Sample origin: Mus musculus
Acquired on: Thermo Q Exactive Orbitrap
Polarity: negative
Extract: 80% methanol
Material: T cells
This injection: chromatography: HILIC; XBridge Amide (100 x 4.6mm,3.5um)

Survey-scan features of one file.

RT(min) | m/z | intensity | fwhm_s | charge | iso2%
12.63 | 879.051 | 1.1e6 | 39 | - | -
12.63 | 509.021 | 9.5e5 | 61 | - | -
12.63 | 410.988 | 9.3e5 | 71 | - | -
12.63 | 471.034 | 9.1e5 | 46 | - | -
12.63 | 553.036 | 7.8e5 | 46 | 1 | -
12.63 | 615.998 | 6.2e5 | 52 | 1 | -
12.63 | 223.008 | 6.0e5 | 72 | - | -
12.63 | 838.050 | 5.2e5 | 25 | 2 | -
12.65 | 780.006 | 4.7e5 | 38 | - | -
12.71 | 141.012 | 3.1e6 | 25 | - | -
12.71 | 141.012 | 2.2e6 | 10 | - | -
12.71 | 225.024 | 1.2e6 | 69 | 1 | -
12.71 | 141.028 | 6.6e5 | 11 | - | -
12.71 | 141.005 | 6.0e5 | 25 | - | -
12.71 | 305.005 | 5.9e5 | 69 | - | -
12.74 | 141.193 | 2.2e6 | 7 | - | -
12.82 | 60.017 | 2.3e6 | 11 | - | -
12.82 | 181.009 | 2.3e6 | 77 | - | -
12.84 | 179.038 | 1.3e6 | 7 | - | -
12.84 | 141.193 | 1.2e6 | 8 | - | -
12.84 | 99.006 | 1.0e6 | 15 | - | -
12.84 | 140.840 | 7.7e5 | 7 | - | -
12.90 | 60.017 | 2.1e6 | 18 | - | -
12.90 | 549.951 | 6.2e5 | 18 | 1 | -
12.93 | 89.025 | 3.0e7 | 7 | - | -
12.93 | 527.970 | 1.6e6 | 20 | 1 | 3
12.93 | 426.022 | 8.2e5 | 27 | - | -
12.93 | 252.490 | 6.0e5 | 22 | - | -
12.96 | 99.006 | 8.0e5 | 7 | - | -
12.98 | 89.025 | 3.4e7 | 15 | - | -
13.01 | 293.486 | 6.8e5 | 24 | - | -
13.04 | 505.988 | 2.8e6 | 24 | - | -
13.15 | 60.017 | 2.1e6 | 7 | - | -
13.15 | 61.018 | 9.1e5 | 5 | - | -
13.18 | 116.072 | 1.3e7 | 43 | - | -
13.35 | 130.087 | 3.8e7 | 29 | - | -
13.35 | 119.035 | 7.4e6 | 127 | 1 | 28
13.35 | 96.970 | 1.3e6 | 25 | - | -
13.38 | 89.025 | 3.8e7 | 19 | 1 | -
13.41 | 61.018 | 9.3e5 | 10 | - | -
